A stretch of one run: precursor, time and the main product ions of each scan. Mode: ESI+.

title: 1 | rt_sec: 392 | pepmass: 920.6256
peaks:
643.5661 : 100
903.5977 : 14
920.6244 : 14

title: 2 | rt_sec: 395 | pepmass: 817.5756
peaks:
630.5624 : 4
631.5649 : 7
632.5677 : 45
675.5361 : 7
676.5380 : 100
734.5706 : 4
760.5928 : 3

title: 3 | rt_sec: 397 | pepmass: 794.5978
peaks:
184.0722 : 14
365.3072 : 3
366.3093 : 4
367.3124 : 2
605.5527 : 22
651.5341 : 8
652.5345 : 12
653.5397 : 100
760.5844 : 15
761.5930 : 12

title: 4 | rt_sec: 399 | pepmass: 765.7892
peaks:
184.0726 : 50
185.0764 : 31
186.0771 : 42
187.0800 : 14
188.0806 : 5
580.5358 : 18
624.5059 : 5
625.5179 : 100
748.5935 : 4
760.5856 : 4

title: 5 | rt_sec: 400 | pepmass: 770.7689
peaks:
184.0724 : 4
601.5173 : 2
627.5336 : 9
628.5380 : 12
629.5408 : 100
760.5852 : 4
761.5900 : 9
762.5914 : 8
763.5983 : 4

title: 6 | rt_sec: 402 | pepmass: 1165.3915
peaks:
146.9913 : 3
184.0721 : 18
735.5698 : 6
748.5748 : 24
748.6057 : 4
749.5985 : 8
756.5567 : 6
760.5700 : 26
760.5980 : 43
761.5943 : 42
782.5415 : 10
782.5894 : 16
783.5513 : 16
783.5759 : 12
784.5945 : 4
786.5850 : 27
786.6360 : 18
787.5884 : 20
787.6153 : 10
788.5826 : 2
808.5715 : 21
808.6369 : 2
809.5898 : 20
810.6021 : 100
810.6526 : 9

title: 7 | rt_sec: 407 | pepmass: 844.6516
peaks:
184.0726 : 11
786.6007 : 100
844.6494 : 21

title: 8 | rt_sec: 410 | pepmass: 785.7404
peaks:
125.0000 : 2
184.0737 : 100
185.0765 : 6
784.0848 : 4

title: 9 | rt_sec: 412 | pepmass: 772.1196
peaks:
184.0729 : 17
339.2894 : 4
340.2929 : 7
341.2961 : 7
342.2981 : 3
603.5352 : 9
628.5412 : 22
629.5436 : 35
630.5446 : 100
631.5451 : 43

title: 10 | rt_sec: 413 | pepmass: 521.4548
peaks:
57.0721 : 1
67.0557 : 1
81.0689 : 1
83.0892 : 1
95.0856 : 1
109.1006 : 1
111.1196 : 1
121.1008 : 1
123.1173 : 1
135.1159 : 1
137.1345 : 1
183.1717 : 1
211.2065 : 1
236.2352 : 2
237.2402 : 3
248.2558 : 1
252.2666 : 2
253.2731 : 2
264.2667 : 18
265.2711 : 19
282.2837 : 3
283.2810 : 3
491.5060 : 1
503.4924 : 5
519.8146 : 1
521.4564 : 100

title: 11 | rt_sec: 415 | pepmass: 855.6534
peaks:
341.3054 : 4
627.5363 : 95
670.5917 : 3
768.5536 : 100
855.6585 : 73

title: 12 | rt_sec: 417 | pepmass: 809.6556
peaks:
184.0729 : 24
625.5175 : 1
626.5199 : 2
668.5613 : 1
750.5150 : 3
791.6418 : 1
809.6508 : 100

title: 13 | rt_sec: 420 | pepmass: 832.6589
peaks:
184.0721 : 14
604.5408 : 3
649.5147 : 2
691.5663 : 15
745.5621 : 2
773.5131 : 2
774.6014 : 100

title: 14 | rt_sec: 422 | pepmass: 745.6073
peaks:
603.5352 : 12
604.5370 : 100

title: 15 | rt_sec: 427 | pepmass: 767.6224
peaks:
184.0709 : 11
185.0742 : 5
186.0776 : 6
187.0813 : 1
188.0877 : 1
339.2855 : 2
341.3062 : 2
501.3036 : 1
604.5356 : 1
625.5106 : 2
625.5570 : 2
626.5236 : 50
626.5740 : 2
627.5335 : 25
652.5292 : 2
750.5364 : 1
765.1079 : 2
767.6169 : 100

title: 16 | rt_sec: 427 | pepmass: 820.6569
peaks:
184.0724 : 6
393.3375 : 7
679.5665 : 100
762.6023 : 48

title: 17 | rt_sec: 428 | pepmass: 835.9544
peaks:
146.9804 : 5
184.0727 : 29
630.5503 : 7
651.5297 : 9
652.5305 : 100
775.5413 : 4
776.5282 : 81

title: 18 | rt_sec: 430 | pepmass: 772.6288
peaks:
184.0732 : 2
629.5511 : 9
630.5571 : 15
631.5582 : 100
754.6172 : 3

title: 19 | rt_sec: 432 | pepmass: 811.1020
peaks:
146.9809 : 7
184.0729 : 100
605.5496 : 13
606.5543 : 6
627.5327 : 38
628.5345 : 17
669.5737 : 2
751.5277 : 44
752.5264 : 27
788.6122 : 4
789.6133 : 3
789.6368 : 3
790.6279 : 2
793.6617 : 5
809.0743 : 3
811.0925 : 9

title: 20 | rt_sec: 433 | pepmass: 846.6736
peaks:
184.0728 : 10
705.5807 : 4
788.6164 : 100
846.6691 : 22

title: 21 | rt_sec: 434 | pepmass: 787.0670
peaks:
124.9998 : 3
184.0728 : 100
185.0757 : 11

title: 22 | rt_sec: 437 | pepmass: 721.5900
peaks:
579.5353 : 11
580.5385 : 100

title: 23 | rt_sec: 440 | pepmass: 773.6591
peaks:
184.0732 : 11
341.3060 : 3
342.3077 : 4
343.3118 : 4
630.5554 : 20
631.5585 : 20
632.5630 : 100

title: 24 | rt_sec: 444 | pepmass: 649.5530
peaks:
59.0622 : 10
121.0972 : 1
167.1034 : 2
264.2687 : 3
265.2763 : 2
292.1199 : 1
308.2904 : 2
311.2502 : 3
325.2412 : 4
325.2739 : 2
339.2811 : 3
353.2713 : 1
354.2695 : 3
364.2909 : 1
380.2932 : 4
385.3165 : 3
386.3201 : 3
530.5323 : 2
548.5209 : 5
548.5427 : 13
565.4968 : 7
631.5470 : 2
631.6000 : 8
631.6219 : 5
631.6429 : 2
632.4926 : 6
632.5286 : 6
649.5494 : 100

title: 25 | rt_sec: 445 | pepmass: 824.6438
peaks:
146.9816 : 7
184.0725 : 8
619.5682 : 18
626.5897 : 8
629.5522 : 6
641.5450 : 62
644.5999 : 10
681.5859 : 6
682.5848 : 14
683.5886 : 96
765.5416 : 100
806.6517 : 21

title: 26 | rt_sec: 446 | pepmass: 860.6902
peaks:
184.0722 : 10
632.5697 : 4
677.5497 : 5
773.5912 : 4
801.5396 : 7
802.6341 : 100

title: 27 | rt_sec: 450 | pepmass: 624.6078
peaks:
59.0630 : 3
121.1000 : 2
135.1161 : 2
237.2207 : 4
299.2594 : 3
300.2653 : 3
301.2673 : 2
311.2554 : 5
312.2593 : 2
313.2633 : 2
325.2395 : 13
325.2795 : 2
326.2810 : 8
327.2486 : 3
327.2741 : 7
337.2740 : 3
338.2772 : 4
339.2868 : 6
340.2923 : 7
341.2952 : 6
353.2691 : 100
379.2750 : 2
381.3015 : 18
519.4448 : 2
547.4719 : 35
589.5107 : 41
607.5195 : 12

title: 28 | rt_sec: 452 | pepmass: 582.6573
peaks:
59.0604 : 3
111.0848 : 2
123.1124 : 3
135.1165 : 3
237.2094 : 2
248.2463 : 3
283.2260 : 10
285.2569 : 5
309.2404 : 28
311.2546 : 42
313.2739 : 100
326.3152 : 5
339.2879 : 19
340.2986 : 9
463.3654 : 15
519.4732 : 5
547.4715 : 70
550.5151 : 5
564.5152 : 10
564.5535 : 22
564.5887 : 2
565.4766 : 16
565.5402 : 7
565.5668 : 4
575.4977 : 11

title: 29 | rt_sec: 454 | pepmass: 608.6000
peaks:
235.2035 : 2
261.2253 : 2
265.2545 : 2
285.2417 : 6
309.2444 : 22
311.2602 : 8
313.2768 : 10
327.0764 : 4
328.0797 : 3
335.2548 : 2
337.2766 : 6
339.2891 : 100
341.3070 : 11
383.1381 : 4
384.1389 : 4
439.2060 : 8
440.2088 : 18
495.2709 : 13
496.2675 : 55
551.3292 : 4
552.3318 : 49
563.4973 : 2
573.4871 : 63
591.4978 : 12
591.5436 : 3

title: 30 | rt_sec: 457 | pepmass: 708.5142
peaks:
383.1375 : 1
439.2035 : 3
495.2659 : 12
551.3270 : 22
567.5435 : 1
567.5710 : 1
607.3926 : 29
663.4531 : 57
708.5100 : 100

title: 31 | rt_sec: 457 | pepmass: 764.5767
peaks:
101.1090 : 1
102.1281 : 11
184.0727 : 1
439.2022 : 1
495.2692 : 3
551.3259 : 3
551.3529 : 1
579.5304 : 4
607.3882 : 7
623.5137 : 1
663.4461 : 25
762.1268 : 1
764.5720 : 100

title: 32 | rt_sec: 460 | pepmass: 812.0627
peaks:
184.0724 : 100
341.3052 : 5
626.5626 : 9
627.5316 : 63
627.6061 : 10
628.5918 : 33
629.5415 : 7
629.5683 : 7
630.6131 : 10
649.6308 : 8
649.6539 : 12
652.6165 : 13
670.5632 : 9
670.5867 : 22
670.6115 : 8
750.5762 : 13
751.5659 : 23
752.5190 : 6
752.5521 : 16
752.5879 : 54
753.5348 : 34
777.6008 : 13
786.6117 : 7
787.6730 : 28
788.6252 : 18
788.6596 : 7
788.7002 : 9
809.6678 : 54

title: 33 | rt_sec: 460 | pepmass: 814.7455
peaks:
86.0976 : 2
125.0000 : 7
184.0729 : 100
185.0755 : 40
796.6779 : 23
812.0891 : 10

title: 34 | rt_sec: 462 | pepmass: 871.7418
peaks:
184.0727 : 13
686.6162 : 3
813.6834 : 100

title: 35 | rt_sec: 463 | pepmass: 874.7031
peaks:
184.0718 : 10
733.6136 : 5
816.6486 : 100
874.6953 : 27

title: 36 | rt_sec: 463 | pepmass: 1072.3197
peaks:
147.0615 : 1
221.0864 : 1
223.0620 : 1
267.0007 : 2
281.0479 : 3
295.1042 : 1
297.0749 : 1
341.0150 : 4
355.0694 : 15
371.0989 : 13
415.0383 : 2
429.0897 : 10
445.1192 : 11
503.1080 : 4
519.1333 : 2
577.1182 : 1
663.4534 : 1
664.4567 : 4
665.4622 : 4
681.4949 : 1
682.4886 : 1
815.1990 : 1
1037.2324 : 2
1037.2697 : 6
1037.3003 : 3
1072.3042 : 100

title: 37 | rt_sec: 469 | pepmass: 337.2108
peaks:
59.0632 : 100
69.0704 : 3
95.0879 : 4
245.2269 : 5
279.0988 : 9
337.2144 : 66

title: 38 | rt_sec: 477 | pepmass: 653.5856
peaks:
59.0626 : 83
237.2210 : 5
265.2479 : 3
340.2927 : 6
341.2906 : 3
353.2678 : 91
354.2703 : 100
381.2998 : 60
382.3029 : 77
575.5085 : 8
576.5057 : 98
617.6103 : 4
618.5344 : 13
618.5623 : 6
635.6166 : 27
636.5348 : 7
636.5613 : 7
651.4955 : 3

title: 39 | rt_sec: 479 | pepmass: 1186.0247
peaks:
591.4952 : 30
617.5099 : 100
1186.0216 : 37

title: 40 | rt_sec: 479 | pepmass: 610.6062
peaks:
59.0624 : 3
270.2437 : 3
309.2527 : 2
311.2584 : 46
313.2718 : 19
326.3074 : 5
337.2682 : 5
339.2906 : 56
341.3029 : 15
354.3328 : 3
575.5004 : 100
577.5276 : 6
577.5626 : 3
593.5124 : 9
593.5435 : 4

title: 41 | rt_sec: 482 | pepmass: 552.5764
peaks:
239.2310 : 1
240.2654 : 5
264.2708 : 9
268.3003 : 22
282.2739 : 1
282.2840 : 1
284.2961 : 6
286.3130 : 2
312.3154 : 1
496.2734 : 2
516.5291 : 2
534.5246 : 10
534.5594 : 29
535.4930 : 2
552.5695 : 100

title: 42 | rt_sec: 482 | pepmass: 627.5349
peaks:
289.2719 : 2
327.2884 : 31
328.2928 : 36
339.2896 : 41
340.2921 : 33
341.3063 : 4
345.2987 : 3
592.5394 : 100
610.5509 : 8

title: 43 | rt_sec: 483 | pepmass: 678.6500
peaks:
59.0627 : 9
197.0770 : 3
198.0885 : 2
304.2709 : 2
327.2861 : 2
339.2961 : 3
340.2938 : 7
341.2968 : 6
353.2674 : 2
377.3144 : 2
378.3054 : 5
379.2810 : 5
379.3019 : 4
381.2969 : 7
393.3255 : 2
601.5151 : 8
602.5861 : 5
620.6046 : 2
643.5541 : 16
660.6062 : 3
660.6302 : 2
660.6589 : 3
661.4475 : 4
661.5101 : 4
661.5638 : 15
667.5134 : 2
676.4745 : 1
678.6460 : 100

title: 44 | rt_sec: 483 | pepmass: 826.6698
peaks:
184.0724 : 10
643.6199 : 1
646.6417 : 2
685.6125 : 42
767.6063 : 4
808.6883 : 6
826.6616 : 100

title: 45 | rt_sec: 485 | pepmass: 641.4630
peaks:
339.2903 : 12
340.2946 : 30
341.2979 : 34
342.3001 : 16
604.5400 : 7
605.5423 : 10
606.5471 : 100
624.5580 : 9

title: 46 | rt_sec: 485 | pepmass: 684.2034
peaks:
147.0646 : 1
207.0311 : 3
221.0838 : 5
267.0018 : 2
281.0519 : 3
295.1012 : 1
324.9857 : 1
341.0190 : 16
355.0698 : 11
400.9842 : 2
429.0893 : 30
489.0564 : 1
682.0334 : 1
684.2035 : 100

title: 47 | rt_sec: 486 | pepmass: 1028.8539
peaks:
149.0224 : 7
261.1561 : 3
279.1591 : 6
339.2929 : 20
391.2849 : 98
408.3104 : 3
603.5331 : 76
621.5541 : 8
638.5738 : 100
846.6737 : 4

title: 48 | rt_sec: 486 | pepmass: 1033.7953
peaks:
413.2635 : 36
643.5259 : 100
1033.8048 : 50

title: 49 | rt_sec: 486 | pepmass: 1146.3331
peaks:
147.0641 : 1
221.0869 : 1
223.0641 : 1
266.9993 : 1
281.0508 : 3
297.0900 : 1
341.0202 : 4
355.0699 : 13
371.1008 : 11
415.0337 : 1
429.0905 : 12
445.1240 : 10
503.1066 : 5
519.1349 : 2
519.1577 : 1
577.1329 : 2
593.1499 : 1
651.1379 : 1
835.1763 : 3
835.6837 : 5
836.1255 : 1
836.1779 : 3
836.2083 : 1
889.2393 : 1
1111.2996 : 12
1146.3287 : 100

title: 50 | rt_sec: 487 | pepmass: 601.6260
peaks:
299.2587 : 4
300.2620 : 4
313.2757 : 26
314.2777 : 27
327.2883 : 24
328.2937 : 27
341.3067 : 3
342.3117 : 5
565.5221 : 2
566.5253 : 100
584.5374 : 8

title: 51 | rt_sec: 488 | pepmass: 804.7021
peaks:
184.0717 : 15
185.0755 : 2
413.2669 : 2
414.2663 : 1
414.2809 : 1
522.4871 : 1
533.4162 : 1
619.5663 : 1
663.5887 : 1
744.6187 : 1
761.5286 : 2
761.5603 : 2
769.6224 : 1
802.1285 : 1
804.6959 : 100

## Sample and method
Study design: Huh-7 (HuH-7 Lok) hepatoma cells with stable overexpression or shRNA knockdown of NAFLD-associated genes (GCKR, PPP1R3B, TM6SF2) were lipid-starved and loaded with oleic acid. Untargeted lipidomics compares each modified line with its vector or non-targeting control.
Sample: method: positive mode QTOF lipidomics; run type: pooled QC
Title: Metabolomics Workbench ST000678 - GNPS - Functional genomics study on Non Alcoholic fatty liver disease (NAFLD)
